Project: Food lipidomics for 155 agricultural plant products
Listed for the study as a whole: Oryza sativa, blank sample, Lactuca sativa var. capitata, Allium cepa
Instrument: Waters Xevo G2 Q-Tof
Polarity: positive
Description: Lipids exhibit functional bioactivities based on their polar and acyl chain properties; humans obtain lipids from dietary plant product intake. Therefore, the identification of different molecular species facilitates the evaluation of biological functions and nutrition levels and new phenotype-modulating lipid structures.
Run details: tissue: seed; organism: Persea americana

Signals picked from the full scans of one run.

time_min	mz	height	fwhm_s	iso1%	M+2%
3.53	353.2714	4.3e2	2	-	-
3.53	778.5608	4.1e2	2	-	-
3.53	624.4898	4.0e2	4	-	-
3.53	727.4994	7.4e2	2	-	-
3.53	790.5994	5.3e2	3	-	-
3.53	111.0936	4.9e2	2	-	-
3.53	317.2556	4.4e2	1	-	-
3.53	311.2636	4.4e2	2	-	-
3.53	301.2173	4.1e2	2	-	-
3.53	651.5138	3.3e2	3	-	-
3.54	265.2122	1.4e3	2	-	-
3.54	753.5447	5.1e2	2	-	-
3.54	812.5687	4.3e2	2	-	-
3.54	613.4852	4.3e2	2	-	-
3.54	650.5177	4.0e2	4	-	-
3.54	575.5033	3.8e2	3	-	-
3.54	306.2791	3.7e2	2	-	-
3.54	339.3400	3.5e2	2	-	-
3.54	855.4994	1.2e3	4	-	-
3.54	267.2303	8.0e2	5	-	-
3.54	684.5071	4.3e2	4	-	-
3.54	702.5136	3.6e2	6	-	-
3.54	709.5369	3.4e2	3	-	-
3.54	654.5082	3.3e2	2	-	-
3.55	748.5693	1.8e3	1	-	-
3.55	782.5887	1.1e3	2	-	-
3.55	734.5138	9.3e2	2	-	-
3.55	756.5766	7.3e2	2	-	-
3.55	704.5443	5.3e2	4	-	-
3.55	955.6065	1.6e3	1	-	-
3.55	780.5542	1.2e3	4	-	-
3.55	627.5028	8.0e2	4	-	-
3.55	754.5533	6.4e2	2	-	-
3.55	147.9370	6.2e2	2	-	-
3.55	687.5183	5.5e2	2	-	-
3.55	723.5844	3.8e2	3	-	-
3.56	750.5932	8.2e2	3	-	-
3.56	593.4215	8.1e2	2	-	-
3.56	317.2421	6.8e2	3	-	-
3.56	723.5476	6.6e2	3	-	-
3.56	747.5546	6.5e2	5	-	-
3.56	266.2183	4.8e2	3	-	-
3.56	676.5170	4.3e2	3	-	-
3.56	758.5693	4.1e2	2	-	-
3.56	617.4939	3.3e2	2	-	-
3.56	694.5272	1.6e3	2	-	-
3.56	763.5825	6.4e2	2	-	-
3.56	789.5925	6.0e2	2	-	-
3.56	337.2756	5.4e2	2	-	-
3.56	636.4679	4.6e2	1	-	-
3.56	645.4690	4.5e2	2	-	-
3.56	420.3217	4.3e2	3	-	-
3.56	245.2286	4.2e2	3	-	-
3.56	641.4970	3.6e2	3	-	-
3.56	702.5538	3.5e2	2	-	-
3.57	600.5117	1.0e3	4	-	-
3.57	764.5929	7.1e2	4	-	-
3.57	666.5075	5.9e2	3	-	-
3.57	800.5678	5.4e2	3	-	-
3.57	688.5169	5.2e2	4	-	-
3.57	569.4201	5.0e2	2	-	-
3.57	882.5049	5.0e2	2	-	-
3.57	683.4772	4.5e2	4	-	-
3.57	599.4650	4.2e2	2	-	-
3.57	645.5192	3.6e2	3	-	-
3.57	319.2632	1.5e3	6	-	-
3.57	600.5004	1.0e3	3	-	-
3.57	311.2577	3.5e2	2	-	-
3.57	749.5737	8.8e2	6	63	-
3.57	690.4926	6.7e2	4	-	-
3.57	738.5525	5.1e2	1	68	-
3.57	729.5263	3.8e2	2	-	-
3.58	129.1041	8.0e2	2	-	-
3.58	303.2659	8.0e2	5	-	-
3.58	279.1610	7.8e2	2	-	-
3.58	754.5237	7.6e2	4	-	-
3.58	861.5483	7.0e2	2	-	-
3.58	766.5880	6.3e2	3	-	-
3.58	721.5360	4.2e2	3	-	-
3.58	718.5307	1.6e3	2	60	-
3.58	147.9296	9.8e2	3	-	-
3.58	810.5342	9.2e2	4	-	-
3.58	881.5131	7.5e2	3	-	-
3.58	574.4964	6.2e2	6	-	-
3.58	553.4140	5.9e2	2	-	-
3.58	636.4958	5.4e2	3	-	-
3.59	573.4744	1.2e3	1	-	-
3.59	147.9334	9.8e2	5	-	-
3.59	668.5054	7.2e2	4	-	-
3.59	709.5504	5.1e2	2	-	-
3.59	792.5887	4.1e2	6	-	-
3.59	738.5157	3.6e2	3	-	-
3.59	623.4529	3.3e2	3	-	-
3.59	740.5260	8.7e2	4	-	-
3.59	720.5470	7.3e2	5	-	-
3.59	291.2314	7.1e2	4	-	-
3.59	190.9606	6.9e2	9	-	-
3.59	427.3648	6.8e2	2	-	-
3.59	712.5639	6.2e2	1	-	-
3.59	128.1081	4.8e2	2	-	-
3.59	643.4931	3.8e2	4	-	-
3.60	753.5354	8.7e2	2	-	-
3.60	399.3327	4.6e2	3	-	-
3.60	780.5427	7.4e2	5	-	-
3.60	784.5822	6.9e2	3	-	-
3.60	728.5132	6.8e2	3	-	-
3.60	692.5002	6.4e2	3	-	-
3.60	669.5134	5.9e2	2	-	-
3.60	736.5530	5.9e2	2	-	-
3.60	790.6046	5.4e2	2	-	-
3.61	427.3488	8.6e2	2	37	-
3.61	647.5117	4.2e2	4	-	-
3.61	235.1709	4.2e2	2	-	-
3.61	659.4841	3.9e2	2	-	-
3.61	682.5515	3.8e2	2	-	-
3.61	338.3395	8.2e2	2	-	-
3.61	728.5251	6.8e2	3	-	-
3.61	696.5192	4.2e2	3	-	-
3.61	741.5587	3.9e2	2	-	-
3.61	792.6068	3.7e2	2	-	-
3.61	700.5312	1.2e3	4	-	-
3.61	693.5369	7.1e2	2	-	-
3.61	701.5456	4.5e2	4	-	-
3.61	627.4893	4.2e2	1	-	-
3.62	728.5488	9.7e2	2	-	-
3.62	722.5083	5.3e2	2	-	-
3.62	702.5271	4.9e2	2	-	-
3.62	740.5702	4.2e2	2	-	-
3.62	296.2642	3.7e2	3	-	-
3.62	682.5267	1.2e3	3	-	-
3.62	756.5455	9.6e2	2	-	-
3.62	392.2856	9.5e2	6	-	-
3.62	930.6212	7.4e2	4	-	-
3.62	719.5202	5.1e2	4	-	-
3.62	650.5098	3.6e2	2	-	-
3.63	778.5371	1.8e3	4	-	-
3.63	762.5272	1.2e3	4	64	-
3.63	847.5315	1.1e3	2	-	-
3.63	619.4404	5.3e2	3	-	-
3.63	111.0928	4.1e2	6	-	-
3.63	680.5621	3.8e2	6	-	-
3.63	693.4981	3.5e2	3	-	-
3.63	245.2240	3.4e2	3	-	-
3.63	573.4889	1.4e3	2	-	-
3.63	859.5528	5.2e2	2	-	-
3.63	724.5312	4.9e2	2	-	-
3.63	685.4983	3.9e2	13	-	-
3.63	683.4892	3.8e2	2	-	-
3.64	848.5295	1.0e3	2	-	-
3.64	736.5237	6.4e2	3	-	-
3.64	742.5660	6.1e2	2	-	-
3.64	247.2073	6.0e2	2	-	-
3.64	666.4986	4.8e2	2	-	-
3.64	697.5432	4.7e2	3	-	-
3.64	820.6097	4.2e2	3	-	-
3.64	315.2332	4.1e2	3	-	-
3.64	427.3481	4.0e2	2	-	-
3.64	587.5000	1.5e3	3	-	-
3.64	703.5223	5.8e2	3	-	-
3.64	736.5675	4.8e2	3	-	-
3.64	771.5297	3.3e2	5	-	-
3.65	523.4677	1.2e3	4	-	-
3.65	864.5625	1.0e3	4	53	-
3.65	678.5289	9.1e2	14	-	-
3.65	729.5353	6.7e2	3	-	-
3.65	717.4933	5.9e2	2	-	-
3.65	740.5889	5.4e2	2	-	-
3.65	734.5411	4.3e2	2	-	-
3.65	568.4230	3.8e2	2	-	-
3.65	719.5601	3.7e2	3	-	-
3.65	207.1606	3.7e2	6	-	-
3.65	696.5369	3.5e2	3	-	-
3.65	741.5458	3.3e2	2	-	-
3.65	393.2935	3.3e2	3	-	-
3.66	691.5515	9.2e2	4	-	-
3.66	716.5001	5.4e2	4	-	-
3.66	515.4198	5.0e2	3	-	-
3.66	338.3442	8.3e2	10	-	-
3.66	724.5159	6.7e2	6	-	-
3.66	788.5610	6.1e2	3	-	-
3.66	709.5546	4.6e2	2	-	-
3.66	710.5432	4.6e2	17	-	-
3.66	752.5210	4.4e2	3	-	-
3.66	749.5441	4.3e2	9	-	-
3.66	717.5210	4.1e2	5	-	-
3.67	764.5780	1.2e3	1	-	-
3.67	613.5158	1.1e3	4	-	-
3.67	277.2543	9.6e2	15	-	-
3.67	841.5082	6.2e2	1	-	-
3.67	790.6011	5.5e2	5	-	-
3.67	631.5230	4.0e2	14	-	-
3.67	537.4214	3.8e2	2	-	-
3.67	294.2518	3.4e2	3	-	-
3.67	667.5195	3.3e2	5	-	-
3.67	724.5649	1.5e3	8	68	-
3.67	720.5403	9.9e2	20	-	-
3.67	731.5487	8.8e2	2	-	-
3.67	779.5284	6.3e2	8	-	-
3.67	632.4973	4.4e2	12	-	-
3.67	643.4937	4.3e2	4	-	-
